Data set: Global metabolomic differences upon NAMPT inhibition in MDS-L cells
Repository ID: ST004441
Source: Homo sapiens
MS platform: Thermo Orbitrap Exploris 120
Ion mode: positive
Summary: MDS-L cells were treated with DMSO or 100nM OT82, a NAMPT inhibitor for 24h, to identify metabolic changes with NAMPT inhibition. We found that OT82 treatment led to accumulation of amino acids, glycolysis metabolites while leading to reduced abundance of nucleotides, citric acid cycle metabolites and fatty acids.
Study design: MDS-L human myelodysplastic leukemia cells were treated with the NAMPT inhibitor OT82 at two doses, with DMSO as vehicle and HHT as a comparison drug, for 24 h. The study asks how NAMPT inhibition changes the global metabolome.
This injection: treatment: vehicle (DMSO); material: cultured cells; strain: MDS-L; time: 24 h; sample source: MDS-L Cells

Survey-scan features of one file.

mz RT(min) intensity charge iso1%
387.814 3.98 1.3e5 - -
107.518 3.99 2.3e5 - -
211.941 3.99 1.5e5 - -
124.978 3.99 1.3e5 - -
269.138 3.99 1.0e5 - -
141.995 3.99 2.6e5 - -
117.028 3.99 1.6e5 - -
145.986 3.99 1.6e5 - -
132.975 3.99 1.3e5 - -
131.904 3.99 9.4e4 - -
145.035 4.00 3.7e5 - -
97.969 4.00 2.1e5 - -
89.011 4.00 2.1e5 - -
154.979 4.00 1.6e5 - -
82.022 4.00 1.4e5 - -
89.003 4.00 1.2e5 - -
119.029 4.00 4.0e5 - -
129.979 4.00 3.0e5 - -
175.492 4.00 2.7e5 - -
113.029 4.00 1.8e5 - -
123.964 4.00 1.7e5 - -
170.488 4.00 1.3e5 - -
132.978 4.00 1.1e5 - -
118.016 4.00 1.0e5 - -
86.006 4.00 8.0e4 - -
166.004 4.01 1.3e5 - -
158.972 4.01 1.3e5 - -
100.932 4.01 1.1e5 - -
302.916 4.01 1.0e5 - -
233.470 4.01 7.9e4 - -
107.020 4.01 5.0e5 - -
234.957 4.01 4.9e5 - -
125.536 4.01 2.3e5 - -
119.025 4.01 1.5e5 - -
177.980 4.01 9.7e4 - -
111.530 4.01 1.9e5 - -
72.937 4.01 1.8e5 - -
226.012 4.01 1.0e5 - -
285.400 4.01 9.6e4 - -
329.919 4.01 7.6e4 - -
181.996 4.02 2.9e5 - -
77.001 4.02 2.2e5 - -
163.984 4.02 1.8e5 - -
249.957 4.02 1.7e5 - -
160.972 4.02 1.5e5 - -
189.980 4.02 9.1e4 - -
183.982 4.02 1.7e5 - -
326.920 4.02 1.7e5 - -
456.168 4.02 1.3e5 - -
188.458 4.02 1.2e5 - -
172.991 4.02 1.2e5 - -
289.889 4.02 1.1e5 - -
224.465 4.02 1.0e5 - -
117.530 4.03 3.8e5 - -
113.029 4.03 2.4e5 - -
188.000 4.03 1.7e5 - -
138.980 4.03 1.5e5 - -
201.991 4.03 1.4e5 - -
246.862 4.03 9.5e4 - -
327.919 4.03 7.5e4 - -
142.959 4.03 2.8e5 - -
313.929 4.03 1.6e5 - -
140.981 4.03 1.3e5 - -
193.504 4.03 1.2e5 - -
114.961 4.03 1.0e5 - -
115.979 4.03 9.3e4 - -
185.997 4.03 8.2e4 - -
131.035 4.04 2.0e5 - -
155.987 4.04 1.9e5 - -
152.489 4.04 1.2e5 - -
318.908 4.04 8.4e4 - -
173.985 4.04 8.3e4 - -
330.916 4.04 8.2e4 - -
214.004 4.04 7.3e4 - -
285.894 4.04 2.2e5 - -
359.819 4.04 1.9e5 - -
173.001 4.04 9.2e4 - -
155.975 4.05 1.8e5 - -
357.952 4.05 1.7e5 - -
122.964 4.05 1.7e5 - -
247.943 4.05 1.7e5 - -
72.937 4.05 1.4e5 - -
108.015 4.05 1.4e5 - -
300.921 4.05 1.2e5 - -
621.319 4.05 1.1e5 - -
301.474 4.05 2.2e5 - -
249.939 4.05 2.2e5 - -
779.427 4.05 1.5e5 - -
92.504 4.05 1.2e5 - -
124.978 4.05 1.1e5 - -
69.994 4.05 1.1e5 - -
104.030 4.05 1.0e5 - -
83.039 4.05 1.0e5 - -
145.954 4.05 8.7e4 - -
303.904 4.05 7.5e4 - -
111.023 4.06 3.1e5 - -
191.001 4.06 2.0e5 - -
160.970 4.06 9.5e4 - -
165.994 4.06 8.3e4 - -
170.961 4.06 7.4e4 - -
138.480 4.06 4.4e5 - -
157.974 4.06 2.6e5 - -
100.014 4.06 2.4e5 - -
213.946 4.06 2.2e5 - -
257.899 4.06 7.5e4 - -
156.994 4.06 7.4e4 - -
200.996 4.06 4.6e5 - -
104.542 4.06 8.8e4 - -
155.967 4.06 8.4e4 - -
118.029 4.06 6.6e4 - -
96.961 4.07 1.9e5 - -
163.491 4.07 1.1e5 - -
89.003 4.07 8.1e4 - -
102.533 4.07 5.1e4 - -
321.987 4.07 1.3e5 - -
606.921 4.07 1.2e5 - -
119.523 4.07 9.1e4 - -
290.913 4.07 8.9e4 - -
285.400 4.07 8.5e4 - -
143.963 4.07 7.4e4 - -
200.990 4.07 6.5e4 - -
98.527 4.07 4.4e4 - -
113.528 4.08 1.6e5 - -
348.947 4.08 1.4e5 - -
177.981 4.08 1.0e5 - -
77.500 4.08 7.6e4 - -
174.957 4.08 5.6e4 - -
128.019 4.08 4.9e4 - -
113.029 4.08 1.4e5 - -
120.526 4.08 1.2e5 - -
109.516 4.08 9.2e4 - -
131.035 4.08 9.0e4 - -
102.509 4.08 7.4e4 - -
108.962 4.08 7.3e4 - -
336.803 4.08 7.3e4 - -
168.976 4.08 6.2e4 - -
149.988 4.09 4.1e5 - -
154.486 4.09 1.4e5 - -
133.975 4.09 1.3e5 - -
184.989 4.09 1.0e5 - -
238.463 4.09 9.3e4 - -
235.960 4.09 9.2e4 - -
236.957 4.09 7.2e4 - -
98.537 4.09 4.5e4 - -
119.029 4.09 4.0e5 - -
96.961 4.09 1.6e5 - -
126.987 4.09 1.0e5 - -
173.985 4.09 8.4e4 - -
140.951 4.09 7.9e4 - -
130.979 4.09 7.6e4 - -
114.517 4.09 7.2e4 - -
351.436 4.09 6.0e4 - -
203.463 4.09 5.0e4 - -
111.023 4.10 3.1e5 - -
197.992 4.10 1.4e5 - -
201.008 4.10 7.3e4 - -
420.788 4.10 5.5e4 - -
270.106 4.10 5.1e4 - -
197.001 4.10 1.3e5 - -
258.886 4.10 1.3e5 - -
330.916 4.10 8.4e4 - -
94.003 4.10 7.4e4 - -
441.189 4.10 7.1e4 - -
105.516 4.10 5.3e4 - -
283.263 4.10 4.9e4 - -
169.977 4.10 1.9e5 - -
67.996 4.10 1.2e5 - -
249.593 4.10 1.1e5 - -
371.950 4.10 7.7e4 - -
145.954 4.10 7.2e4 - -
104.522 4.10 6.3e4 - -
142.956 4.10 3.8e4 - -
252.401 4.11 8.7e4 - -
160.984 4.11 7.2e4 - -
154.475 4.11 6.9e4 - -
277.905 4.11 6.5e4 - -
331.915 4.11 5.1e4 - -
137.964 4.11 5.0e4 - -
110.009 4.11 9.9e4 - -
153.998 4.11 6.7e4 - -
83.039 4.11 6.4e4 - -
103.956 4.11 6.3e4 - -
369.460 4.11 6.0e4 - -
329.919 4.11 5.7e4 - -
187.959 4.11 5.4e4 - -
133.927 4.11 5.4e4 - -
199.949 4.11 5.1e4 - -
119.029 4.12 3.2e5 - -
83.038 4.12 1.3e5 - -
72.937 4.12 1.2e5 - -
148.019 4.12 9.6e4 - -
145.990 4.12 6.4e4 - -
111.985 4.12 5.5e4 - -
269.211 4.12 5.2e4 - -
158.081 4.12 5.2e4 - -
156.976 4.12 2.0e5 - -
172.994 4.12 9.5e4 - -
106.022 4.12 7.4e4 - -
79.997 4.12 3.7e4 - -
196.994 4.13 1.6e5 - -
261.491 4.13 1.4e5 - -
119.517 4.13 1.2e5 - -
187.959 4.13 9.6e4 - -
87.081 4.13 9.2e4 - -
156.994 4.13 6.7e4 - -
190.004 4.13 6.4e4 - -
177.981 4.13 5.3e4 - -
272.914 4.13 4.4e4 - -
105.520 4.13 5.1e5 - -
114.967 4.13 4.3e5 1 13
100.014 4.13 4.1e5 - -
78.501 4.13 1.2e5 - -
120.025 4.13 1.1e5 - -
69.495 4.13 9.9e4 - -
135.970 4.13 9.6e4 - -
297.918 4.13 5.5e4 - -
318.792 4.13 5.3e4 - -
254.915 4.13 4.7e4 - -
131.023 4.13 4.7e4 - -
98.016 4.14 2.8e5 - -
117.026 4.14 9.2e4 - -
165.994 4.14 6.9e4 - -
118.030 4.14 6.8e4 - -
345.894 4.14 6.8e4 - -
326.937 4.14 5.3e4 - -
160.965 4.14 5.2e4 - -
199.975 4.14 5.0e4 - -
91.028 4.14 1.6e5 - -
120.026 4.14 9.0e4 - -
119.957 4.14 8.1e4 - -
98.496 4.14 4.3e4 - -
149.988 4.15 3.5e5 - -
129.979 4.15 2.1e5 - -
131.035 4.15 9.6e4 - -
710.221 4.15 7.3e4 - -
350.933 4.15 7.3e4 - -
271.894 4.15 5.5e4 - -
163.940 4.15 5.1e4 - -
200.000 4.15 2.4e5 - -
98.502 4.15 7.8e4 - -
264.873 4.15 6.7e4 - -
195.102 4.15 5.6e4 - -
98.524 4.15 5.1e4 - -
381.801 4.15 5.1e4 - -
105.954 4.15 4.3e4 - -
299.913 4.15 2.6e5 - -
187.959 4.15 8.6e4 - -
154.486 4.15 7.8e4 - -
173.001 4.15 7.7e4 - -
189.980 4.15 5.8e4 - -
135.907 4.15 4.2e4 - -
295.871 4.15 3.8e4 - -
117.055 4.15 3.7e4 - -
140.962 4.16 1.6e5 - -
311.453 4.16 8.9e4 - -
110.008 4.16 8.5e4 - -
92.504 4.16 8.1e4 - -
214.004 4.16 6.9e4 - -
210.933 4.16 6.3e4 - -
213.076 4.16 6.1e4 - -
100.513 4.16 5.4e4 - -
130.979 4.16 5.2e4 - -
177.974 4.16 5.2e4 - -
217.998 4.16 1.4e5 - -
113.029 4.16 1.1e5 - -
147.984 4.16 6.4e4 - -
159.958 4.16 5.0e4 - -
118.050 4.16 4.5e4 - -
172.996 4.17 1.2e5 - -
404.816 4.17 1.2e5 - -
170.961 4.17 5.5e4 - -
203.463 4.17 5.1e4 - -
88.023 4.17 5.0e4 - -
252.937 4.17 5.0e4 - -
96.961 4.17 2.2e5 - -
73.532 4.17 2.1e5 - -
169.998 4.17 1.6e5 - -
249.957 4.17 5.7e4 - -
88.004 4.17 4.8e4 - -
147.970 4.18 4.5e5 - -
119.029 4.18 2.9e5 - -
133.975 4.18 1.4e5 - -
173.989 4.18 1.2e5 - -
187.960 4.18 9.4e4 - -
69.495 4.18 8.8e4 - -
89.003 4.18 7.6e4 - -
278.897 4.18 7.1e4 - -
119.027 4.18 6.5e4 - -
102.553 4.18 5.5e4 - -
201.976 4.18 5.4e4 - -
74.531 4.18 4.9e4 - -
371.950 4.18 4.0e4 - -
137.988 4.18 4.9e5 - -
304.892 4.18 4.8e5 - -
227.983 4.18 2.0e5 - -
168.484 4.18 1.1e5 - -
274.901 4.18 1.0e5 - -
249.970 4.18 5.5e4 - -
194.118 4.18 4.7e4 - -
186.076 4.18 4.5e4 - -
115.968 4.18 4.4e4 - -
98.014 4.19 4.7e5 - -
116.962 4.19 1.1e5 - -
191.001 4.19 1.1e5 - -
117.028 4.19 1.0e5 - -
96.011 4.19 8.7e4 - -
189.008 4.19 7.5e4 - -
201.973 4.19 6.8e4 - -
190.979 4.19 6.2e4 - -
200.988 4.19 5.6e4 - -
259.154 4.19 4.9e4 - -
206.938 4.19 4.6e4 - -
336.803 4.19 4.3e4 - -
248.901 4.19 4.0e4 - -
277.965 4.19 3.7e4 - -
83.086 4.19 3.5e4 - -
448.291 4.19 9.3e4 - -
92.006 4.19 6.4e4 - -
190.004 4.19 1.0e5 - -
160.984 4.19 5.3e4 - -
106.022 4.19 5.1e4 - -
276.897 4.20 4.9e5 - -
128.951 4.20 1.4e5 - -
174.977 4.20 1.0e5 - -
128.971 4.20 8.7e4 - -
119.517 4.20 7.2e4 - -
306.892 4.20 7.2e4 - -
111.985 4.20 4.4e4 - -
89.517 4.20 4.2e4 - -
270.887 4.20 4.1e4 - -
182.496 4.20 3.1e4 - -
143.959 4.20 1.3e5 - -
98.523 4.20 4.8e4 - -
381.801 4.20 4.1e4 - -
277.905 4.20 3.7e4 - -
92.014 4.20 3.5e4 - -
100.014 4.21 3.1e5 - -
203.085 4.21 1.9e5 - -
86.006 4.21 8.9e4 - -
119.536 4.21 7.6e4 - -
94.547 4.21 7.0e4 - -
177.974 4.21 5.5e4 - -
69.494 4.21 5.4e4 - -
275.960 4.21 3.8e4 - -
408.788 4.21 3.6e4 - -
172.996 4.21 9.9e4 - -
104.031 4.21 6.7e4 - -
178.086 4.21 5.0e4 - -
143.963 4.21 4.7e4 - -
336.935 4.21 3.9e4 - -
250.458 4.21 2.9e4 - -
72.937 4.22 1.0e5 - -
363.790 4.22 6.8e4 - -
145.985 4.22 6.5e4 - -
87.505 4.22 6.1e4 - -
203.081 4.22 2.3e5 - -
143.959 4.22 1.1e5 - -
119.028 4.22 6.1e4 - -
249.970 4.22 3.9e4 - -
302.896 4.23 8.1e4 - -
238.928 4.23 6.4e4 - -
251.929 4.23 3.5e4 - -
98.496 4.23 3.0e4 - -
105.520 4.23 4.1e5 - -
117.935 4.23 1.1e5 - -
88.004 4.23 5.0e4 - -
198.001 4.23 4.4e4 - -
206.938 4.23 3.7e4 - -
145.930 4.23 3.3e4 - -
159.962 4.24 1.8e5 - -
141.995 4.24 1.3e5 - -
294.863 4.24 1.1e5 - -
113.029 4.24 1.0e5 - -
67.996 4.24 8.0e4 - -
98.500 4.24 5.5e4 - -
184.001 4.24 5.3e4 - -
261.465 4.24 4.7e4 - -
146.961 4.24 3.1e4 - -
78.500 4.24 6.6e4 - -
69.994 4.24 6.4e4 - -
69.495 4.24 5.4e4 - -
87.506 4.24 4.8e4 - -
286.892 4.24 4.1e4 - -
98.496 4.24 3.1e4 - -
143.959 4.24 1.2e5 - -
371.950 4.24 4.4e4 - -
119.517 4.24 4.3e4 - -
224.465 4.25 7.0e4 - -
112.021 4.25 6.1e4 - -
160.965 4.25 5.3e4 - -
98.537 4.25 3.5e4 - -
290.887 4.25 3.0e4 - -
351.437 4.25 4.8e4 - -
313.929 4.25 4.4e4 - -
130.979 4.25 4.3e4 - -
98.528 4.25 3.2e4 - -
190.993 4.26 6.5e4 - -
114.526 4.26 5.6e4 - -
101.020 4.26 4.7e4 - -
79.997 4.26 4.4e4 - -
